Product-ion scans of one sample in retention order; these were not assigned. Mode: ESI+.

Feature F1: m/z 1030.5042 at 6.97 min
Vs, > 50 %: [159.0910 245.0952 344.1631 347.2285]
S, 20–50 %: [120.0806 244.0920 475.2872 542.2258 574.3549 707.3040]

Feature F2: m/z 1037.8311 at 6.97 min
Vs, > 50 %: [245.0929]
S, 20–50 %: [104.0529 136.0740 147.1121 159.0896 347.2232 431.1919 458.2569 542.2272 1037.8363]

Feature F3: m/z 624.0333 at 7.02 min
Vs, > 50 %: [622.0294]
M, 5–20 %: [540.0048]
W, ≤ 5 %: [393.9703 413.9760 415.9705 455.9864 475.9916 477.9884 558.0163 624.0316]

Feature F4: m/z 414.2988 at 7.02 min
Vs, > 50 %: [281.0487 299.0594]
S, 20–50 %: [149.0213 207.0303 225.0419 233.0112 251.0224 269.0341]
M, 5–20 %: [189.0200 243.0491]

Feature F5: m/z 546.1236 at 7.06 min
Vs, > 50 %: [149.0239 251.0243 269.0356 342.0479]
S, 20–50 %: [163.0049 187.0245 207.0370 279.0350 324.0355 393.0869]

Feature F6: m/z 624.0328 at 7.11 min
Vs, > 50 %: [622.0291]
M, 5–20 %: [477.9883 540.0053]
W, ≤ 5 %: [331.9532 393.9689 413.9762 455.9851 475.9921 558.0148 624.0325]

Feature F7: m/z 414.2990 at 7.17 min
Vs, > 50 %: [299.0584]
S, 20–50 %: [149.0228 225.0455 233.0104 269.0409 281.0501 300.0667]
M, 5–20 %: [243.0558 251.0213 317.0712]

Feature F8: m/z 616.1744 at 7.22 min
Vs, > 50 %: [616.1754]
S, 20–50 %: [557.1627]
M, 5–20 %: [498.1501 558.1683 614.1759]
W, ≤ 5 %: [245.0753 299.0499 540.0023 541.1242 555.1686]

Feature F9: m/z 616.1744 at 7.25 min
Vs, > 50 %: [616.1759]
S, 20–50 %: [557.1617]
M, 5–20 %: [558.1653 614.1811]
W, ≤ 5 %: [498.1497 499.1497 555.1609 556.1671 557.2480 559.1720]

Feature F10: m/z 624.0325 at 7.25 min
Vs, > 50 %: [622.0291]
M, 5–20 %: [540.0052]
W, ≤ 5 %: [331.9531 393.9697 413.9762 455.9860 475.9929 477.9879 558.0148 624.0315]

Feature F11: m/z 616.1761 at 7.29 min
Vs, > 50 %: [616.1751]
S, 20–50 %: [557.1617]
M, 5–20 %: [558.1653 614.1801]
W, ≤ 5 %: [498.1494 499.1475 543.1391 555.1680 556.1602 559.1664]

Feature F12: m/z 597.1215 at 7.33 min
Vs, > 50 %: [299.0600]
S, 20–50 %: [233.0132 281.0501 317.0707]
M, 5–20 %: [225.0428 251.0199 269.0356 318.0758 393.0458 405.0080]

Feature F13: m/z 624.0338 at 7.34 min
Vs, > 50 %: [622.0288]
M, 5–20 %: [477.9877 540.0053]
W, ≤ 5 %: [331.9531 393.9692 413.9770 455.9863 475.9931 558.0168 624.0327]

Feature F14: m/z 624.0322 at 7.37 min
Vs, > 50 %: [622.0293]
M, 5–20 %: [540.0061]
W, ≤ 5 %: [331.9535 393.9696 413.9751 455.9880 475.9924 477.9877 558.0156 624.0312]

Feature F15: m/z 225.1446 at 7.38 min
Vs, > 50 %: [149.0230]
S, 20–50 %: [150.0260]
M, 5–20 %: [121.0277]
W, ≤ 5 %: [93.0338 122.0315 148.9834 151.0294 167.0358 177.0541 179.0583]

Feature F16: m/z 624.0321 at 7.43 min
Vs, > 50 %: [622.0291]
M, 5–20 %: [540.0049]
W, ≤ 5 %: [331.9531 393.9691 415.9709 455.9858 475.9922 477.9884 558.0158 624.0330]

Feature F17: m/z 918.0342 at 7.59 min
Vs, > 50 %: [120.0811 129.1010 136.0756]
S, 20–50 %: [183.1482 217.0648 221.1314 244.0916 284.1930 315.1289 794.3973]

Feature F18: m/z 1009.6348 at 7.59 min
Vs, > 50 %: [120.0800 129.1015 136.0753 183.1485 315.1286 326.1705 794.4019]
S, 20–50 %: [101.0700 204.1328 221.1289]

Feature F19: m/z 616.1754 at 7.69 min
Vs, > 50 %: [616.1763]
S, 20–50 %: [557.1613 558.1663]
M, 5–20 %: [299.0567 326.0175 338.8101 359.1344 395.0056 477.9903 539.9994]

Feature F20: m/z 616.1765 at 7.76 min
Vs, > 50 %: [557.1642 616.1761]
S, 20–50 %: [558.1655 559.1764 614.1796]
M, 5–20 %: [146.0941 225.0534 350.8429 393.9748 455.9821]

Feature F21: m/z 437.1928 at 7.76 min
Vs, > 50 %: [437.1923]
M, 5–20 %: [108.0449 110.0896 221.8681 242.9817 245.0777 297.1932 309.3358 320.9874 337.7646]

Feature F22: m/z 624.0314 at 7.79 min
Vs, > 50 %: [622.0288]
M, 5–20 %: [540.0045]
W, ≤ 5 %: [393.9697 413.9763 415.9713 455.9856 475.9911 477.9886 558.0145 624.0327]

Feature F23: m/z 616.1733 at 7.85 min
Vs, > 50 %: [557.1583 616.1745]
S, 20–50 %: [540.0045 558.1672]
M, 5–20 %: [260.0496 296.9910 317.1598 380.2136 437.1842 524.7791]

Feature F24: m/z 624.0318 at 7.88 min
Vs, > 50 %: [622.0292]
M, 5–20 %: [477.9895 540.0046]
W, ≤ 5 %: [393.9697 413.9763 415.9708 455.9867 475.9928 558.0156 624.0314]

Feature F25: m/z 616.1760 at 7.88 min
Vs, > 50 %: [616.1747]
S, 20–50 %: [557.1637]
M, 5–20 %: [221.1167 258.0980 345.9677 389.7572 393.2300 438.7246 442.7557 558.1653]

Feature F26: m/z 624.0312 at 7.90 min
Vs, > 50 %: [622.0291]
M, 5–20 %: [477.9881 540.0052]
W, ≤ 5 %: [331.9511 393.9699 413.9751 455.9864 475.9927 558.0153 624.0307]

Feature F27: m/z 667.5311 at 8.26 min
Vs, > 50 %: [622.0276]
M, 5–20 %: [117.0926 120.0819 377.1132 404.0364 413.9898 477.9848 540.0003 623.0264 624.0829]

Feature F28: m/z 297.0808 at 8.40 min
Vs, > 50 %: [282.2780]
S, 20–50 %: [225.0450 248.9861 265.0199 266.9949 281.0491 283.0297]
M, 5–20 %: [140.9942 228.9978 283.2832]

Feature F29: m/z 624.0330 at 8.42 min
Vs, > 50 %: [622.0289]
M, 5–20 %: [540.0058]
W, ≤ 5 %: [331.9530 393.9690 415.9707 455.9858 475.9922 477.9883 558.0141 624.0316]

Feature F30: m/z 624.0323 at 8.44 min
Vs, > 50 %: [622.0288]
M, 5–20 %: [477.9880 540.0056]
W, ≤ 5 %: [393.9695 413.9760 415.9712 455.9858 475.9915 558.0146 624.0319]

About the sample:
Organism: Homo sapiens
Instrument: maXis
This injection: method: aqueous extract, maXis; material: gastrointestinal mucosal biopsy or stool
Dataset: Human dataset
Keywords: Human, Gastrointestinal tract
